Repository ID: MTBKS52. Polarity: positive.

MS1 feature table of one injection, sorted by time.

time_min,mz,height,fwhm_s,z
17.73,572.511,6.5e1,4,-
17.73,532.479,6.0e1,8,-
17.73,470.452,2.1e1,5,-
17.74,522.496,8.2e1,6,-
17.74,511.496,6.3e1,5,-
17.74,705.670,5.8e1,4,-
17.74,519.459,4.4e1,5,-
17.75,587.518,8.0e1,5,-
17.75,535.495,6.4e1,6,-
17.75,1076.288,6.1e1,7,-
17.75,525.513,5.4e1,3,-
17.75,544.477,4.8e1,5,-
17.76,686.645,9.3e1,5,-
17.76,684.635,7.6e1,5,-
17.76,549.509,8.3e1,24,-
17.76,655.591,8.0e1,9,-
17.76,508.481,7.5e1,5,-
17.76,605.908,4.8e1,4,-
17.76,1091.292,3.3e1,4,-
17.76,685.431,3.0e1,2,-
17.76,129.992,2.9e1,4,-
17.77,563.532,9.3e1,6,-
17.77,551.514,8.7e1,4,-
17.77,539.519,7.3e1,3,-
17.77,1090.347,5.6e1,4,-
17.78,547.484,6.4e1,10,-
17.78,833.656,4.4e1,3,-
17.81,100.013,7.3e1,2,-
17.81,107.962,6.5e1,2,-
17.81,412.790,4.6e1,4,-
17.82,117.962,8.1e1,3,-
17.82,124.964,2.6e1,6,-
17.83,165.990,6.5e1,4,-
17.83,201.978,2.6e1,4,-
17.84,241.885,6.2e1,3,-
17.85,183.982,4.7e1,5,-
17.86,110.521,5.8e1,3,-
17.86,121.956,1.4e1,6,-
17.87,137.982,4.0e1,5,-
17.87,449.798,3.9e1,4,-
17.88,169.979,8.3e1,5,-
17.88,163.994,5.3e1,6,-
17.88,155.986,3.6e1,6,-
17.88,140.957,3.5e1,5,-
17.89,560.660,1.0e1,5,-
17.90,126.977,2.5e1,5,-
17.92,112.955,6.7e1,6,-
17.93,114.968,9.0e1,21,-
17.93,109.022,3.0e1,11,-
17.93,512.815,2.2e1,4,-
17.94,171.995,7.2e1,14,-
17.94,453.779,6.2e1,6,-
17.94,110.520,5.1e1,7,-
17.94,510.692,1.1e1,4,-
17.95,153.008,3.6e1,4,-
17.97,136.464,1.5e1,4,-
17.98,185.965,7.9e1,9,-
17.98,111.518,1.5e1,6,-
17.98,100.504,1.6e1,2,-
17.99,414.752,7.4e1,4,-
17.99,131.974,2.6e1,3,-
18.00,236.951,3.7e1,6,-
18.01,385.828,5.3e1,6,-
18.01,131.928,2.8e1,4,-
18.01,109.017,1.8e1,5,-
18.02,139.967,9.4e1,5,-
18.02,533.717,2.0e1,4,-
18.03,247.861,1.4e1,4,-
18.03,310.853,6.2e1,5,-
18.03,275.893,3.2e1,4,-
18.03,134.474,2.4e1,5,-
18.03,100.513,2.0e1,2,-
18.03,225.904,1.9e1,4,-
18.03,174.966,1.7e1,3,-
18.04,414.744,6.6e1,6,-
18.04,146.984,2.9e1,6,-
18.04,427.766,1.6e1,4,-
18.05,557.691,1.3e1,5,-
18.06,402.831,1.5e1,4,-
18.07,147.969,5.9e1,7,-
18.07,338.846,5.2e1,3,-
18.08,125.466,1.4e1,5,-
18.08,169.981,4.1e1,4,-
18.10,100.509,2.2e1,6,-
18.10,165.984,1.0e1,4,-
18.11,115.967,5.4e1,9,-
18.11,249.384,1.2e1,4,-
18.12,359.811,8.1e0,4,-
18.13,573.691,6.6e0,3,-
18.14,131.933,2.3e1,6,-
18.14,149.954,2.4e1,5,-
18.15,258.885,9.5e1,10,-
18.15,143.963,3.8e1,10,-
18.15,156.975,1.8e1,4,-
18.16,193.927,8.3e1,6,-
18.16,141.006,1.0e1,3,-
18.16,185.919,9.1e0,5,-
18.16,679.604,8.1e0,5,-
18.17,235.857,7.8e0,2,-
18.18,275.895,3.4e1,4,-
18.18,140.957,2.0e1,4,-
18.19,455.760,2.2e1,5,-
18.19,144.984,1.9e1,3,-
18.20,187.949,7.1e0,3,-
18.21,246.867,5.9e1,3,-
18.21,112.958,2.4e1,2,-
18.21,359.818,5.1e0,3,-
18.22,183.970,9.1e0,6,-
18.22,486.727,4.5e0,3,-
18.23,131.928,1.7e1,7,-
18.27,115.967,2.9e1,8,-
18.27,112.958,2.5e1,4,-
18.28,145.953,2.5e1,4,-
18.28,111.020,2.4e1,6,-
18.29,126.967,8.8e0,5,-
18.30,416.792,5.1e0,7,-
18.30,139.969,4.7e1,6,-
18.30,145.931,2.2e1,9,-
18.30,412.756,1.1e1,7,-
18.30,131.979,9.1e0,6,-
18.30,103.947,6.9e0,6,-
18.30,147.982,5.1e0,3,-
18.31,408.797,2.0e1,4,-
18.31,334.871,1.6e1,8,-
18.33,193.921,5.7e1,3,-
18.33,115.978,1.8e1,5,-
18.33,110.015,1.7e1,4,-
18.35,114.964,3.1e1,5,-
18.39,112.968,2.1e1,6,-
18.40,114.969,2.7e1,4,-
18.41,186.965,4.3e1,3,-
18.41,408.806,1.2e1,4,-
18.41,129.038,3.0e0,3,-
18.41,303.888,1.2e1,6,-
18.43,156.976,8.6e0,6,-
18.43,211.938,7.1e0,4,-
18.43,468.810,4.1e0,5,-
18.43,644.658,3.0e0,3,-
18.44,163.940,8.1e0,9,-
18.44,107.945,6.4e0,5,-
18.45,130.965,7.2e1,6,-
18.45,305.890,1.0e1,3,-
18.45,257.840,6.1e0,4,-
18.45,515.716,3.6e0,5,-
18.45,101.065,3.0e0,5,-
18.46,139.968,2.7e1,5,-
18.47,241.894,1.0e1,4,-
18.47,140.954,8.1e0,3,-
18.47,142.966,2.8e1,4,-
18.47,126.972,7.1e0,5,-
18.47,306.855,6.1e0,3,-
18.47,163.100,3.0e0,4,-
18.48,128.957,5.9e1,3,-
18.48,107.953,1.4e1,7,-
18.49,143.964,4.1e1,7,-
18.49,114.069,7.1e0,7,-
18.50,465.785,3.0e0,4,-
18.51,111.028,1.4e1,8,-
18.51,307.880,3.0e0,5,-
18.52,117.932,2.7e1,7,-
18.52,182.979,2.5e1,5,-
18.52,193.920,2.2e1,3,-
18.52,156.971,9.1e0,4,-
18.53,142.964,2.8e1,6,-
18.55,154.999,1.5e1,4,-
18.55,235.870,1.1e1,4,-
18.55,307.880,3.0e0,5,-
18.56,184.995,1.2e1,4,-
18.57,128.954,4.8e1,7,-
18.57,186.960,3.6e1,4,-
18.57,104.963,2.0e0,4,-
18.58,107.950,1.7e1,3,-
18.58,334.873,5.1e0,4,-
18.59,246.864,1.9e1,3,-
18.59,310.849,1.2e1,5,-
18.59,512.813,4.1e0,5,-
18.60,143.958,3.2e1,7,-
18.60,107.953,1.5e1,4,-
18.60,183.963,4.1e0,4,-
18.61,287.898,1.1e1,3,-
18.61,119.058,5.1e0,4,-
18.61,109.969,4.1e0,4,-
18.62,157.031,5.1e0,5,-
18.63,118.939,4.2e1,4,-
18.63,100.521,3.0e0,6,-
18.64,182.972,1.8e1,4,-
18.66,186.951,1.7e1,4,-
18.66,144.976,4.1e0,7,-
18.66,103.959,3.0e0,6,-
18.67,116.941,4.1e0,3,-
18.68,130.971,6.0e1,5,-
18.69,131.932,1.2e1,7,-
18.69,107.945,1.3e1,7,-
18.70,145.935,3.5e1,9,-
18.70,103.959,3.0e0,6,-
18.71,118.944,4.8e1,5,-
18.71,111.972,1.7e1,6,-
18.71,102.087,7.1e0,5,-
18.73,295.865,4.1e0,5,-
18.74,103.954,4.1e0,5,-
